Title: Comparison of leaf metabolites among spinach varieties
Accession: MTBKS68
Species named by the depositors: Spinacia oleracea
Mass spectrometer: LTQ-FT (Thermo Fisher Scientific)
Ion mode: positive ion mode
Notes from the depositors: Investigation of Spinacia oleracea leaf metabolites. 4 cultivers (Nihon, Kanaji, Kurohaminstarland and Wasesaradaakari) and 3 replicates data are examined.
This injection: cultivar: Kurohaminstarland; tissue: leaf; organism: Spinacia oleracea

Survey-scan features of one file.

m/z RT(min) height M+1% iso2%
394.319 54.85 6.2e3 - -
786.592 54.85 5.7e3 - -
608.268 54.85 5.6e3 - -
871.577 54.85 5.0e3 - -
376.033 54.88 3.7e4 - -
1038.484 54.88 8.4e3 - -
402.811 54.88 7.2e3 - -
236.180 54.88 4.8e3 - -
188.017 54.88 4.5e3 - -
784.550 54.88 4.0e3 - -
715.554 54.95 1.4e4 - -
378.030 54.99 2.5e4 - -
394.327 54.99 5.7e3 - -
117.590 54.99 5.4e3 - -
188.020 55.02 1.0e4 - -
379.043 55.02 4.8e3 - -
570.325 55.06 3.3e4 - -
610.267 55.06 1.2e4 - -
562.336 55.06 1.1e4 - -
1495.711 55.06 9.9e3 - -
304.636 55.06 9.4e3 - -
470.357 55.06 8.4e3 - -
405.208 55.06 8.0e3 - -
188.017 55.06 7.2e3 - -
609.242 55.06 7.2e3 - -
553.583 55.06 5.0e3 - -
188.019 55.09 1.6e4 - -
553.930 55.09 1.4e4 - -
852.393 55.09 8.6e3 - -
377.032 55.09 5.7e3 - -
376.023 55.09 4.8e3 - -
117.591 55.09 4.3e3 - -
540.963 55.09 4.2e3 - -
189.019 55.15 4.4e3 - -
189.018 55.18 1.0e4 - -
304.637 55.18 8.9e3 - -
377.036 55.18 4.8e3 - -
612.208 55.22 6.4e3 - -
405.460 55.22 6.1e3 - -
380.042 55.22 5.3e3 - -
405.210 55.25 7.0e3 - -
270.307 55.25 4.4e3 - -
376.043 55.28 5.3e4 13 -
378.030 55.28 3.3e4 - -
810.936 55.28 1.7e4 - -
189.018 55.28 1.4e4 - -
610.267 55.28 1.0e4 - -
376.023 55.28 1.0e4 - -
609.242 55.28 7.1e3 - -
378.020 55.28 6.6e3 - -
117.590 55.28 5.9e3 - -
1185.652 55.28 4.3e3 - -
1116.058 55.31 3.9e3 - -
235.182 55.34 2.0e4 - -
984.314 55.34 4.9e3 - -
1361.265 55.38 6.1e3 - -
394.323 55.38 5.5e3 - -
1080.554 55.44 7.2e3 - -
269.810 55.44 6.2e3 - -
551.854 55.47 5.2e3 - -
379.038 55.50 5.3e4 - -
308.001 55.50 2.9e4 - -
304.636 55.50 7.6e3 - -
309.998 55.53 2.2e4 - -
117.590 55.53 4.4e3 - -
1219.563 55.56 6.7e3 - -
394.328 55.56 5.7e3 - -
553.248 55.56 4.0e3 - -
304.637 55.62 8.3e3 - -
540.955 55.62 6.2e3 - -
405.452 55.65 4.9e3 - -
811.938 55.65 4.6e3 - -
308.001 55.71 3.1e4 - -
539.621 55.74 7.2e3 - -
571.328 55.74 7.1e3 - -
304.637 55.77 6.7e3 - -
236.185 55.77 4.9e3 - -
609.242 55.80 7.7e3 - -
309.998 55.89 3.0e4 - -
235.182 55.89 2.0e4 - -
236.184 55.92 5.6e4 - -
189.018 55.92 1.4e4 - -
540.625 55.92 8.0e3 - -
548.270 55.92 7.0e3 - -
378.019 55.92 7.0e3 - -
641.271 55.92 5.4e3 - -
117.590 55.92 5.2e3 - -
378.029 55.95 3.0e4 - -
235.177 55.95 1.8e4 - -
810.449 55.95 9.0e3 - -
1495.702 55.95 8.5e3 - -
269.813 55.95 7.1e3 - -
539.613 55.95 6.9e3 - -
405.459 55.95 6.7e3 - -
405.217 55.95 4.3e3 - -
610.268 55.98 1.4e4 - -
609.242 55.98 7.2e3 - -
188.021 55.98 7.0e3 - -
819.417 55.98 6.0e3 - -
189.019 55.98 4.1e3 - -
376.042 56.01 4.9e4 8 -
381.036 56.01 2.5e4 - -
304.637 56.01 8.1e3 - -
984.315 56.04 6.5e3 - -
382.029 56.07 2.2e4 - -
188.019 56.07 1.5e4 - -
405.209 56.07 1.0e4 - -
553.931 56.07 9.7e3 - -
1361.766 56.07 7.7e3 - -
986.309 56.07 7.5e3 - -
405.461 56.07 7.5e3 - -
304.644 56.07 7.1e3 - -
1497.780 56.07 6.3e3 - -
1219.563 56.07 5.7e3 - -
394.331 56.13 6.4e3 - -
810.399 56.16 5.1e4 - -
539.623 56.16 7.6e3 - -
610.212 56.16 6.6e3 - -
359.745 56.16 6.4e3 - -
1116.057 56.19 6.1e3 - -
379.032 56.19 5.5e3 - -
609.242 56.22 6.1e3 - -
309.004 56.25 6.3e3 - -
579.271 56.25 5.9e3 - -
117.590 56.28 4.0e3 - -
381.035 56.31 2.6e4 - -
311.001 56.31 6.6e3 - -
304.637 56.34 8.6e3 - -
1139.653 56.34 6.9e3 - -
190.016 56.34 4.9e3 - -
405.460 56.37 6.2e3 - -
269.811 56.37 6.0e3 - -
1115.555 56.40 1.0e4 - -
235.183 56.46 1.8e4 - -
376.046 56.52 1.7e4 - -
811.455 56.52 4.6e3 - -
376.043 56.55 5.5e4 - -
309.998 56.55 2.9e4 - -
382.029 56.55 1.9e4 - -
189.018 56.55 1.5e4 - -
609.243 56.55 9.8e3 - -
376.023 56.55 9.3e3 - -
304.637 56.55 8.1e3 - -
188.020 56.58 1.7e4 - -
188.019 56.73 1.5e4 - -
610.268 56.73 1.3e4 - -
1495.706 56.79 8.8e3 - -
609.291 56.82 5.7e4 - -
359.755 56.85 5.3e3 - -
